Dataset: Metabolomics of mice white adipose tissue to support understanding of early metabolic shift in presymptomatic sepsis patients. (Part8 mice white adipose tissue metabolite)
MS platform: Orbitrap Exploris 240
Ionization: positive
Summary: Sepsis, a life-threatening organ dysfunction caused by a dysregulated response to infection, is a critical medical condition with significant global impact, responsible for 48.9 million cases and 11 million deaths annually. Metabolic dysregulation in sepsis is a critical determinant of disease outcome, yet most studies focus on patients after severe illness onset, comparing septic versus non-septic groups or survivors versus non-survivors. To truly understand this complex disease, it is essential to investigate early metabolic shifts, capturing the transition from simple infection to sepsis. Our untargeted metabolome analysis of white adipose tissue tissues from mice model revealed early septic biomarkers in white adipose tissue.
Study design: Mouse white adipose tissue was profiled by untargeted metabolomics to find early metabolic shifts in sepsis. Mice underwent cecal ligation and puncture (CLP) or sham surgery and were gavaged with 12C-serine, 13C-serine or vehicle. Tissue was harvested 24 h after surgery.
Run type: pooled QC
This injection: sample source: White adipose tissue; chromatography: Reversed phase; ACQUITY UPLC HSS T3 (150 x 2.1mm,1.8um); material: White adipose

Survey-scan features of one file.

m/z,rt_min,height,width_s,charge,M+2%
120.102,9.21,8.9e4,7,-,-
746.404,9.22,3.4e5,12,-,-
834.215,9.22,3.2e5,15,-,-
746.458,9.23,4.6e5,10,-,-
886.478,9.23,2.6e5,9,-,-
437.374,9.23,1.9e5,3,-,-
788.037,9.24,4.4e5,7,-,-
300.290,9.24,2.3e5,7,-,-
709.184,9.24,2.3e5,12,-,-
789.315,9.24,1.5e5,6,-,-
214.216,9.24,1.5e5,3,-,-
295.226,9.24,1.1e5,6,-,-
123.092,9.24,9.3e4,8,-,-
746.615,9.25,4.6e5,5,-,-
746.719,9.25,4.5e5,10,-,-
788.205,9.25,3.8e5,8,-,-
709.384,9.25,3.5e5,6,-,-
834.451,9.25,2.8e5,7,-,-
253.216,9.25,1.9e5,13,-,-
226.217,9.25,1.5e5,5,-,-
746.509,9.26,7.7e5,3,-,-
746.562,9.26,7.3e5,7,-,-
318.244,9.26,6.0e5,4,-,-
579.404,9.26,5.4e5,3,-,-
301.218,9.26,5.3e5,4,-,-
746.666,9.26,5.2e5,7,1,-
95.085,9.26,5.1e5,5,-,-
788.093,9.26,5.1e5,6,-,-
574.449,9.26,5.1e5,3,-,-
109.101,9.26,5.1e5,5,-,-
787.925,9.26,4.8e5,8,-,-
306.264,9.26,4.3e5,3,-,-
323.200,9.26,3.9e5,5,-,-
415.210,9.26,3.8e5,5,-,-
201.185,9.26,3.7e5,3,-,-
372.347,9.26,3.2e5,4,-,-
709.435,9.26,2.8e5,12,-,-
789.146,9.26,2.6e5,4,-,-
675.557,9.26,2.6e5,7,-,-
746.353,9.26,2.5e5,10,-,-
746.878,9.26,2.3e5,7,-,-
945.375,9.26,2.3e5,8,-,-
783.921,9.26,2.2e5,5,-,-
215.201,9.26,2.1e5,3,-,-
315.234,9.26,2.1e5,3,-,-
123.117,9.26,2.0e5,14,-,-
746.827,9.26,1.9e5,10,-,-
377.253,9.26,1.6e5,3,-,-
85.101,9.26,1.6e5,15,-,-
321.149,9.26,1.4e5,3,-,-
945.441,9.26,1.3e5,10,-,-
363.311,9.27,7.2e5,4,-,-
787.982,9.27,4.7e5,12,-,-
310.237,9.27,4.0e5,3,-,-
834.154,9.27,3.0e5,7,-,-
637.469,9.27,2.8e5,17,2,-
87.077,9.27,2.5e5,8,-,-
337.216,9.27,1.7e5,4,-,-
835.683,9.27,1.4e5,7,-,-
834.274,9.28,5.2e5,6,-,-
787.870,9.28,4.6e5,16,-,-
503.205,9.28,3.6e5,4,-,-
385.293,9.28,3.5e5,4,-,-
394.352,9.28,2.0e5,4,-,-
788.264,9.28,1.7e5,10,-,-
233.190,9.30,3.5e5,4,-,-
834.391,9.30,2.9e5,8,-,-
747.825,9.31,3.2e5,8,-,-
645.466,9.31,1.5e5,12,-,-
257.247,9.31,1.4e5,16,-,-
373.306,9.32,5.7e5,4,-,-
141.091,9.33,1.1e5,14,-,-
175.090,9.33,7.5e4,4,-,-
214.216,9.34,1.8e5,3,-,-
327.078,9.34,7.6e4,5,-,-
429.319,9.35,6.1e5,3,1,-
387.274,9.35,5.9e5,9,1,-
407.336,9.35,1.7e5,3,-,-
531.257,9.36,4.8e5,4,-,-
438.379,9.36,1.2e5,5,-,-
542.324,9.37,2.1e5,3,-,-
247.227,9.38,4.3e5,5,-,-
355.285,9.38,1.1e5,7,-,-
190.077,9.38,8.8e4,6,-,-
97.101,9.38,8.6e4,9,-,-
87.077,9.39,2.1e5,18,-,-
513.322,9.39,1.1e5,14,-,-
235.206,9.39,1.0e5,3,-,-
223.169,9.39,8.8e4,13,-,-
329.280,9.40,1.6e5,3,-,-
443.241,9.40,1.3e5,6,-,-
200.128,9.40,9.5e4,18,-,-
244.191,9.40,8.4e4,6,-,-
149.961,9.40,7.9e4,4,-,-
249.206,9.40,7.4e4,5,-,-
405.285,9.42,8.1e5,5,1,-
397.271,9.42,3.9e5,13,1,-
623.453,9.42,1.7e5,13,-,-
267.268,9.42,1.5e5,34,-,-
413.251,9.42,1.4e5,3,-,-
271.190,9.43,4.2e5,5,-,-
293.173,9.43,2.6e5,4,-,-
288.217,9.43,2.0e5,3,-,-
741.458,9.43,2.0e5,7,2,-
473.345,9.43,1.8e5,4,-,-
373.259,9.43,1.7e5,3,-,-
221.117,9.43,9.8e4,103,-,-
225.148,9.43,9.2e4,11,-,-
144.066,9.43,8.7e4,8,-,-
557.348,9.43,8.6e4,7,-,-
719.445,9.44,2.8e5,7,2,-
615.456,9.44,2.7e5,18,-,-
390.358,9.44,1.8e5,9,-,-
115.038,9.44,1.5e5,11,-,-
282.883,9.44,9.4e4,10,-,-
376.342,9.45,8.3e5,11,1,-
344.226,9.45,3.5e5,9,-,-
364.227,9.45,2.4e5,4,-,-
623.954,9.45,1.1e5,10,-,-
402.339,9.45,9.6e4,7,-,-
153.127,9.45,8.0e4,5,-,-
697.432,9.46,5.2e5,5,2,-
393.309,9.46,2.5e5,4,-,-
197.117,9.46,7.4e4,9,-,-
675.419,9.47,6.2e5,7,2,-
491.308,9.47,1.0e5,7,-,-
97.065,9.47,1.0e5,15,-,-
294.920,9.47,9.6e4,5,-,-
70.065,9.47,7.6e4,5,-,-
179.107,9.49,9.3e4,7,-,-
665.460,9.49,9.2e4,13,-,-
189.112,9.49,8.2e4,12,-,-
615.957,9.50,2.0e5,23,2,-
158.096,9.50,1.0e5,109,-,-
163.112,9.50,9.3e4,5,-,-
654.333,9.50,9.1e4,4,-,-
243.195,9.50,7.5e4,7,-,-
660.489,9.51,1.5e5,3,-,-
89.071,9.51,8.0e4,8,-,-
280.225,9.53,2.2e5,5,-,-
469.293,9.53,9.3e4,7,-,-
601.440,9.54,1.6e5,13,2,-
449.079,9.54,1.1e5,3,-,-
72.044,9.54,1.1e5,16,-,-
249.206,9.54,1.1e5,6,-,-
135.117,9.54,7.9e4,11,-,-
329.160,9.55,8.6e5,4,1,-
269.209,9.55,3.0e5,4,-,-
264.253,9.55,3.0e5,3,-,-
528.411,9.55,2.6e5,3,-,-
285.242,9.55,2.1e5,9,-,-
572.437,9.55,2.0e5,3,-,-
361.222,9.55,1.9e5,5,-,-
434.276,9.55,1.2e5,6,-,-
125.096,9.55,9.8e4,16,-,-
89.085,9.55,7.7e4,6,-,-
193.122,9.55,7.6e4,6,-,-
484.384,9.56,2.6e5,3,-,-
440.358,9.57,3.2e5,4,-,-
175.090,9.57,8.8e4,17,-,-
680.425,9.58,7.3e5,4,1,-
600.468,9.58,5.8e5,4,1,-
308.279,9.58,3.9e5,4,-,-
335.279,9.58,2.8e5,4,-,-
396.332,9.58,2.7e5,4,-,-
352.306,9.58,2.4e5,5,-,-
115.039,9.58,1.4e5,11,-,-
516.306,9.58,1.3e5,3,-,-
297.242,9.58,1.2e5,63,-,-
284.331,9.59,6.4e5,6,1,-
936.568,9.59,4.6e5,9,1,20
408.253,9.59,1.6e5,9,-,-
411.261,9.59,1.2e5,3,-,-
99.044,9.59,9.4e4,14,-,-
330.337,9.60,5.8e5,3,-,-
272.258,9.60,7.0e4,4,-,-
892.542,9.61,7.3e5,8,1,24
724.451,9.61,4.3e5,4,1,-
644.494,9.61,2.3e5,4,-,-
298.274,9.61,1.5e5,5,-,-
70.065,9.61,8.4e4,8,-,-
341.172,9.62,1.9e5,5,-,-
579.426,9.62,1.7e5,12,2,-
280.264,9.62,1.3e5,5,-,-
105.070,9.62,1.1e5,3,-,-
446.774,9.62,9.9e4,5,-,-
654.332,9.62,8.1e4,5,-,-
433.274,9.63,3.7e5,10,2,-
452.280,9.63,2.0e5,9,-,-
241.216,9.63,1.8e5,9,-,-
225.148,9.63,9.2e4,18,-,-
768.478,9.65,2.2e5,3,-,-
387.274,9.65,2.1e5,6,-,-
320.243,9.65,1.7e5,5,-,-
298.347,9.65,1.4e5,5,-,-
443.241,9.65,1.1e5,4,-,-
405.285,9.66,8.5e5,5,1,-
99.080,9.66,7.9e4,57,-,-
223.169,9.66,7.8e4,3,-,-
163.075,9.66,7.5e4,4,-,-
